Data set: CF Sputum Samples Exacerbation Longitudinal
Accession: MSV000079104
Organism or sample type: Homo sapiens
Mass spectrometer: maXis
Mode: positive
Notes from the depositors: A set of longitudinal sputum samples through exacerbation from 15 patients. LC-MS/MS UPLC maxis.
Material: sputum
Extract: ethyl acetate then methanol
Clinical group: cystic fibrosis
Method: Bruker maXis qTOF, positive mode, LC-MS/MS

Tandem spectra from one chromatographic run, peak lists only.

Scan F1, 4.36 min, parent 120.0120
m/z 97.9905, I 43
m/z 106.0651, I 100
m/z 116.9305, I 63

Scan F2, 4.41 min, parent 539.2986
m/z 144.0708, I 30
m/z 172.0468, I 29
m/z 173.1302, I 33
m/z 310.1370, I 27
m/z 332.8502, I 36
m/z 399.8855, I 28
m/z 424.4755, I 35
m/z 433.4839, I 48
m/z 439.2390, I 27
m/z 439.7216, I 32
m/z 447.8130, I 34
m/z 457.0966, I 34
m/z 480.4800, I 32
m/z 489.6628, I 27
m/z 490.2680, I 27
m/z 494.8235, I 26
m/z 498.4895, I 62
m/z 498.5333, I 30
m/z 498.9994, I 28
m/z 507.5039, I 100
m/z 508.5045, I 33
m/z 520.2263, I 36

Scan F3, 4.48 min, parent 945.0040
m/z 267.2744, I 34
m/z 316.1557, I 37
m/z 412.2291, I 46
m/z 458.1950, I 31
m/z 483.2235, I 44
m/z 497.2535, I 34
m/z 509.1465, I 47
m/z 541.2888, I 37
m/z 631.6677, I 35
m/z 636.7599, I 37
m/z 669.3220, I 28
m/z 674.4033, I 37
m/z 746.7092, I 34
m/z 805.6548, I 45
m/z 828.7756, I 46
m/z 832.8141, I 53
m/z 843.9645, I 31
m/z 847.3908, I 37
m/z 877.6251, I 54
m/z 916.4026, I 40
m/z 919.3571, I 31
m/z 945.0051, I 100

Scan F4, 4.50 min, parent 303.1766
m/z 96.0810, I 22
m/z 98.0871, I 24
m/z 102.0366, I 32
m/z 115.0544, I 22
m/z 116.0170, I 58
m/z 140.1044, I 20
m/z 144.0846, I 100
m/z 147.9619, I 22
m/z 172.0765, I 23
m/z 189.9540, I 21
m/z 201.9516, I 25
m/z 203.9221, I 28
m/z 225.8806, I 24
m/z 227.8862, I 21
m/z 244.9124, I 31
m/z 248.9498, I 21
m/z 252.9474, I 28
m/z 263.9149, I 23
m/z 263.9402, I 20
m/z 270.9572, I 22
m/z 292.8977, I 24
m/z 294.2310, I 30

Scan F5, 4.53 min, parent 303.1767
m/z 116.0213, I 51
m/z 127.0524, I 48
m/z 158.9308, I 66
m/z 168.9260, I 47
m/z 183.8946, I 64
m/z 185.9053, I 69
m/z 192.0444, I 68
m/z 193.9355, I 59
m/z 194.9151, I 48
m/z 200.9502, I 53
m/z 227.9014, I 66
m/z 234.9403, I 49
m/z 241.9129, I 65
m/z 241.9501, I 58
m/z 243.1434, I 60
m/z 251.9103, I 55
m/z 252.9094, I 49
m/z 257.1583, I 52
m/z 269.7497, I 56
m/z 269.9164, I 48
m/z 272.9329, I 100
m/z 280.9432, I 54

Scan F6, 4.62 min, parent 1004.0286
m/z 198.2160, I 25
m/z 285.1901, I 17
m/z 432.2211, I 24
m/z 555.2828, I 27
m/z 562.1982, I 27
m/z 632.8588, I 22
m/z 740.8907, I 21
m/z 746.2960, I 36
m/z 803.7184, I 26
m/z 834.6588, I 38
m/z 854.6364, I 40
m/z 857.1575, I 27
m/z 858.1658, I 25
m/z 871.1986, I 19
m/z 875.1270, I 23
m/z 881.5916, I 26
m/z 896.5932, I 18
m/z 931.6963, I 36
m/z 943.9926, I 100
m/z 945.0070, I 47
m/z 945.3290, I 25
m/z 946.0267, I 30

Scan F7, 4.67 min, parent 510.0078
m/z 181.0824, I 36
m/z 297.2668, I 47
m/z 316.3822, I 30
m/z 324.1894, I 37
m/z 334.8502, I 34
m/z 348.8396, I 29
m/z 362.8346, I 41
m/z 372.8810, I 44
m/z 388.8992, I 100
m/z 390.4264, I 39
m/z 391.8985, I 36
m/z 404.8557, I 31
m/z 405.8454, I 32
m/z 414.2722, I 31
m/z 416.8688, I 40
m/z 433.0366, I 29
m/z 446.8618, I 34
m/z 448.6853, I 37
m/z 462.0500, I 39
m/z 474.2587, I 29
m/z 476.8450, I 39
m/z 495.8122, I 39

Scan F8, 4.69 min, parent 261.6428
m/z 100.9899, I 24
m/z 124.9780, I 59
m/z 134.9435, I 21
m/z 152.9579, I 32
m/z 170.8976, I 33
m/z 174.9698, I 23
m/z 200.9270, I 50
m/z 202.9512, I 25
m/z 203.0335, I 26
m/z 203.9192, I 28
m/z 205.1118, I 26
m/z 210.9213, I 23
m/z 218.9343, I 43
m/z 221.9291, I 21
m/z 223.9438, I 31
m/z 230.1422, I 25
m/z 230.9339, I 26
m/z 236.9472, I 100
m/z 237.9516, I 34
m/z 238.9474, I 22
m/z 248.9467, I 23
m/z 254.9582, I 23

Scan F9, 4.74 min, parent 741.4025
m/z 175.0435, I 44
m/z 177.0557, I 42
m/z 203.1469, I 55
m/z 213.1586, I 41
m/z 246.2004, I 38
m/z 410.9976, I 41
m/z 460.2592, I 40
m/z 487.3315, I 41
m/z 493.2630, I 55
m/z 531.9531, I 62
m/z 543.3095, I 39
m/z 555.8176, I 41
m/z 574.7775, I 59
m/z 593.2649, I 56
m/z 596.7505, I 51
m/z 614.7757, I 100
m/z 622.7510, I 53
m/z 623.8491, I 45
m/z 626.7654, I 39
m/z 631.7728, I 38
m/z 644.0099, I 44
m/z 719.3219, I 38

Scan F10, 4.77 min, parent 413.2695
m/z 272.9329, I 39
m/z 292.9056, I 49
m/z 297.9054, I 48
m/z 310.9225, I 75
m/z 311.9165, I 43
m/z 315.9399, I 39
m/z 316.8549, I 83
m/z 319.0215, I 40
m/z 322.9114, I 53
m/z 330.3930, I 43
m/z 331.1133, I 39
m/z 350.8795, I 81
m/z 352.8787, I 62
m/z 366.8794, I 39
m/z 370.8163, I 42
m/z 370.8906, I 100
m/z 372.8656, I 64
m/z 375.4178, I 59
m/z 386.9016, I 48
m/z 387.9019, I 43
m/z 388.9021, I 43
m/z 390.9024, I 39

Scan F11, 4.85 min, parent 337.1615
m/z 102.0387, I 45
m/z 105.0704, I 29
m/z 120.0800, I 45
m/z 127.0614, I 31
m/z 144.0866, I 34
m/z 149.0654, I 33
m/z 213.8973, I 29
m/z 258.8817, I 100
m/z 262.8549, I 29
m/z 267.1183, I 28
m/z 273.8774, I 28
m/z 276.8978, I 37
m/z 279.0528, I 28
m/z 294.9035, I 28
m/z 296.9161, I 37
m/z 296.9478, I 32
m/z 306.9000, I 28
m/z 311.9200, I 30
m/z 312.9181, I 63
m/z 314.9333, I 29
m/z 324.3901, I 35
m/z 329.9373, I 29

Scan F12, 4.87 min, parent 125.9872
m/z 67.3343, I 100
m/z 111.9777, I 93
m/z 116.9302, I 86
m/z 121.9430, I 69

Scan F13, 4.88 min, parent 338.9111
m/z 161.0554, I 48
m/z 174.0917, I 49
m/z 179.0608, I 42
m/z 190.9208, I 48
m/z 192.9391, I 43
m/z 206.9057, I 48
m/z 218.0298, I 52
m/z 250.1256, I 54
m/z 252.9284, I 44
m/z 257.1173, I 46
m/z 277.9007, I 51
m/z 278.9046, I 84
m/z 278.9238, I 43
m/z 282.0028, I 52
m/z 285.9132, I 62
m/z 290.9255, I 57
m/z 298.1906, I 41
m/z 299.9051, I 100
m/z 300.9221, I 43
m/z 332.1716, I 46
m/z 332.9047, I 52
m/z 338.9122, I 43

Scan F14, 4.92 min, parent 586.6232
m/z 102.0567, I 86
m/z 120.0778, I 79
m/z 136.0760, I 88
m/z 172.1069, I 92
m/z 217.1345, I 80
m/z 227.1629, I 91
m/z 250.1382, I 80
m/z 268.1667, I 83
m/z 371.1843, I 77
m/z 386.1166, I 98
m/z 413.2642, I 89
m/z 417.2727, I 76
m/z 441.0121, I 92
m/z 446.8323, I 83
m/z 464.8863, I 76
m/z 465.7063, I 79
m/z 470.0110, I 77
m/z 477.1181, I 79
m/z 493.4000, I 82
m/z 522.2528, I 80
m/z 580.6324, I 94
m/z 580.9682, I 100

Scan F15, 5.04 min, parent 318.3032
m/z 132.1028, I 100
m/z 134.9467, I 26
m/z 139.0018, I 23
m/z 150.1131, I 69
m/z 164.9148, I 23
m/z 170.9314, I 24
m/z 202.9966, I 23
m/z 212.9523, I 23
m/z 213.8885, I 24
m/z 218.8741, I 25
m/z 228.8970, I 25
m/z 232.9404, I 30
m/z 233.9013, I 38
m/z 234.2332, I 22
m/z 242.2494, I 28
m/z 242.8983, I 26
m/z 260.8968, I 26
m/z 266.9980, I 25
m/z 269.9255, I 22
m/z 274.2743, I 87
m/z 290.8916, I 27
m/z 318.3046, I 76

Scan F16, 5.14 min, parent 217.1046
m/z 112.9634, I 35
m/z 114.9178, I 56
m/z 116.9377, I 53
m/z 130.9357, I 49
m/z 131.9739, I 54
m/z 133.0828, I 49
m/z 137.9736, I 59
m/z 138.9619, I 46
m/z 140.9514, I 35
m/z 146.9975, I 51
m/z 155.9169, I 54
m/z 163.9756, I 47
m/z 175.0251, I 42
m/z 176.9816, I 36
m/z 179.9727, I 59
m/z 191.9424, I 55
m/z 192.9363, I 50
m/z 194.9087, I 68
m/z 200.0012, I 100
m/z 200.9460, I 55
m/z 201.1266, I 58
m/z 212.9308, I 41

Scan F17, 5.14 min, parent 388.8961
m/z 105.0659, I 49
m/z 105.0770, I 54
m/z 149.0232, I 70
m/z 197.9359, I 45
m/z 241.8944, I 44
m/z 246.8941, I 54
m/z 266.1596, I 42
m/z 281.8825, I 51
m/z 282.9126, I 49
m/z 294.9034, I 42
m/z 299.9011, I 100
m/z 310.9206, I 46
m/z 330.4002, I 44
m/z 332.8600, I 65
m/z 335.8561, I 41
m/z 351.0287, I 47
m/z 357.3811, I 46
m/z 360.3671, I 56
m/z 366.8756, I 49
m/z 370.8837, I 49
m/z 372.8925, I 45
m/z 387.2555, I 44

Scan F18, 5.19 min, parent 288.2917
m/z 101.9470, I 78
m/z 106.0867, I 100
m/z 116.9320, I 63
m/z 128.9528, I 64
m/z 133.0667, I 82
m/z 160.9165, I 60
m/z 174.8961, I 64
m/z 185.0109, I 73
m/z 190.1571, I 67
m/z 204.9408, I 73
m/z 209.9023, I 77
m/z 218.8976, I 58
m/z 219.9176, I 63
m/z 227.8834, I 68
m/z 227.9074, I 60
m/z 230.0305, I 62
m/z 249.9053, I 64
m/z 251.9261, I 77
m/z 254.8756, I 79
m/z 258.8947, I 64
m/z 262.9228, I 79
m/z 267.9158, I 70

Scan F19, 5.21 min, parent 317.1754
m/z 113.0628, I 41
m/z 140.9254, I 48
m/z 145.0256, I 50
m/z 150.0658, I 41
m/z 158.9283, I 48
m/z 176.9419, I 50
m/z 180.9506, I 100
m/z 188.9182, I 43
m/z 204.8810, I 42
m/z 206.9314, I 44
m/z 209.9023, I 63
m/z 213.9264, I 43
m/z 219.0184, I 56
m/z 233.9561, I 47
m/z 238.9012, I 52
m/z 256.2715, I 44
m/z 259.9071, I 44
m/z 261.9232, I 52
m/z 264.9856, I 52
m/z 269.9225, I 44
m/z 278.9054, I 60
m/z 282.9193, I 42

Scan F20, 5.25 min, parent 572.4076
m/z 129.1043, I 100
m/z 130.1014, I 18
m/z 132.1111, I 11
m/z 153.1041, I 12
m/z 171.1162, I 11
m/z 186.1241, I 26
m/z 187.1266, I 19
m/z 201.1295, I 11
m/z 217.1404, I 11
m/z 234.1448, I 18
m/z 268.1341, I 12
m/z 305.1816, I 16
m/z 396.3217, I 15
m/z 435.3445, I 16
m/z 435.8449, I 12
m/z 465.3467, I 17
m/z 466.3541, I 26
m/z 483.3554, I 26
m/z 484.3441, I 12
m/z 498.3236, I 11
m/z 554.4047, I 13
m/z 572.4015, I 16

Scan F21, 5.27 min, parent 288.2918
m/z 100.9679, I 31
m/z 106.0872, I 98
m/z 127.8883, I 31
m/z 130.1044, I 37
m/z 142.0688, I 32
m/z 156.8876, I 29
m/z 165.9285, I 35
m/z 173.0664, I 30
m/z 176.8916, I 36
m/z 182.9378, I 34
m/z 191.0583, I 36
m/z 192.9086, I 56
m/z 194.9207, I 35
m/z 197.9219, I 32
m/z 203.2037, I 30
m/z 203.9249, I 36
m/z 221.9321, I 31
m/z 235.9328, I 30
m/z 251.9103, I 34
m/z 263.9014, I 34
m/z 269.9164, I 39
m/z 288.2910, I 100

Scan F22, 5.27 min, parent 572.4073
m/z 102.0887, I 19
m/z 129.1046, I 100
m/z 171.1096, I 21
m/z 188.1289, I 17
m/z 216.1268, I 17
m/z 284.0955, I 21
m/z 305.1848, I 28
m/z 378.3078, I 20
m/z 379.3188, I 17
m/z 435.1887, I 21
m/z 435.3362, I 17
m/z 450.7195, I 19
m/z 450.9139, I 20
m/z 452.7795, I 24
m/z 453.0972, I 28
m/z 455.3604, I 32
m/z 456.3225, I 17
m/z 465.3452, I 25
m/z 465.3564, I 19
m/z 467.2107, I 17
m/z 507.5266, I 18
m/z 572.4124, I 28

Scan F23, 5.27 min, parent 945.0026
m/z 197.1359, I 18
m/z 229.1349, I 19
m/z 326.1633, I 13
m/z 332.1244, I 13
m/z 388.1529, I 18
m/z 439.1126, I 12
m/z 460.7333, I 28
m/z 544.2516, I 14
m/z 634.7227, I 14
m/z 650.6962, I 8
m/z 735.6670, I 25
m/z 762.6737, I 20
m/z 766.6691, I 14
m/z 770.6861, I 16
m/z 788.1713, I 17
m/z 813.5771, I 13
m/z 833.8540, I 7
m/z 838.6942, I 14
m/z 890.7627, I 9
m/z 905.7999, I 21
m/z 925.4922, I 10
m/z 944.9988, I 100

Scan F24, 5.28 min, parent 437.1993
m/z 238.1512, I 16
m/z 244.8999, I 17
m/z 257.9381, I 18
m/z 265.8902, I 18
m/z 279.0994, I 16
m/z 294.9620, I 17
m/z 295.1985, I 20
m/z 303.1184, I 50
m/z 317.8779, I 16
m/z 323.8527, I 16
m/z 328.3847, I 22
m/z 335.1526, I 16
m/z 356.8508, I 23
m/z 356.8997, I 20
m/z 358.3713, I 16
m/z 359.3704, I 17
m/z 360.8509, I 20
m/z 367.8788, I 20
m/z 381.8586, I 17
m/z 382.8659, I 19
m/z 383.0490, I 16
m/z 437.1984, I 100

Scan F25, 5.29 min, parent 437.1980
m/z 102.0568, I 27
m/z 149.0241, I 25
m/z 253.1405, I 24
m/z 257.1588, I 26
m/z 271.8424, I 28
m/z 273.8510, I 30
m/z 275.8770, I 35
m/z 313.8880, I 30
m/z 317.9134, I 26
m/z 322.8363, I 26
m/z 327.9052, I 27
m/z 329.8976, I 30
m/z 336.3742, I 25
m/z 338.9012, I 24
m/z 339.3923, I 27
m/z 339.8288, I 28
m/z 361.9518, I 24
m/z 369.8511, I 25
m/z 377.9440, I 27
m/z 391.8907, I 25
m/z 399.8656, I 27
m/z 437.1976, I 100

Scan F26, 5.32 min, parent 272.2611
m/z 91.0557, I 66
m/z 95.0893, I 57
m/z 102.0909, I 48
m/z 110.9775, I 54
m/z 114.9157, I 49
m/z 121.0984, I 53
m/z 125.0971, I 53
m/z 140.1468, I 50
m/z 140.9186, I 54
m/z 158.9199, I 54
m/z 173.9762, I 49
m/z 176.9022, I 48
m/z 180.0475, I 49
m/z 190.1845, I 53
m/z 195.9028, I 57
m/z 200.9405, I 48
m/z 206.8742, I 48
m/z 221.9262, I 53
m/z 222.9353, I 61
m/z 224.2398, I 100
m/z 236.2419, I 84
m/z 240.9481, I 54

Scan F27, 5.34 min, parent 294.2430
m/z 97.9925, I 100
m/z 107.0503, I 44
m/z 116.0706, I 47
m/z 117.9954, I 44
m/z 152.9566, I 46
m/z 158.9268, I 49
m/z 176.9339, I 42
m/z 197.9303, I 36
m/z 213.8711, I 39
m/z 214.9231, I 50
m/z 215.8899, I 37
m/z 221.9291, I 48
m/z 231.8937, I 35
m/z 232.9313, I 36
m/z 234.0291, I 39
m/z 259.9301, I 49
m/z 260.8923, I 39
m/z 260.9269, I 38
m/z 262.9227, I 40
m/z 268.9005, I 61
m/z 269.9164, I 37
m/z 270.9203, I 43

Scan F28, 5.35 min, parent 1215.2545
m/z 293.2453, I 16
m/z 293.2793, I 12
m/z 294.1150, I 11
m/z 294.1969, I 4
m/z 294.2446, I 100
m/z 295.2465, I 17
m/z 296.2452, I 11
m/z 297.8539, I 5
m/z 926.0372, I 11
m/z 943.9833, I 14
m/z 945.0047, I 11
m/z 973.6054, I 13
m/z 1013.2600, I 7
m/z 1016.0875, I 16
m/z 1029.2170, I 18
m/z 1034.1136, I 12
m/z 1050.9752, I 12
m/z 1131.0352, I 18
m/z 1146.5559, I 22

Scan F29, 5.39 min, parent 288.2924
m/z 104.0975, I 46
m/z 107.0936, I 46
m/z 134.9490, I 46
m/z 155.9069, I 46
m/z 161.0251, I 43
m/z 177.9095, I 62
m/z 178.9995, I 41
m/z 196.9041, I 41
m/z 200.9630, I 58
m/z 202.0789, I 46
m/z 216.9292, I 53
m/z 221.9291, I 39
m/z 224.9457, I 37
m/z 227.2589, I 74
m/z 228.9000, I 38
m/z 244.2753, I 38
m/z 245.2707, I 44
m/z 246.9379, I 42
m/z 270.2800, I 48
m/z 271.2849, I 76
m/z 272.9132, I 40
m/z 288.2938, I 100

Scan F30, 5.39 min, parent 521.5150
m/z 184.0782, I 38
m/z 285.9435, I 42
m/z 324.2217, I 34
m/z 347.2171, I 32
m/z 401.0206, I 32
m/z 410.8795, I 47
m/z 414.9652, I 37
m/z 424.1659, I 41
m/z 424.4692, I 41
m/z 442.1371, I 36
m/z 451.4897, I 100
m/z 456.3183, I 38
m/z 461.3401, I 51
m/z 463.3043, I 34
m/z 463.8270, I 35
m/z 475.8148, I 37
m/z 480.4887, I 37
m/z 492.8211, I 42
m/z 496.5792, I 51
m/z 498.5325, I 37
m/z 501.7861, I 51
m/z 502.1428, I 46
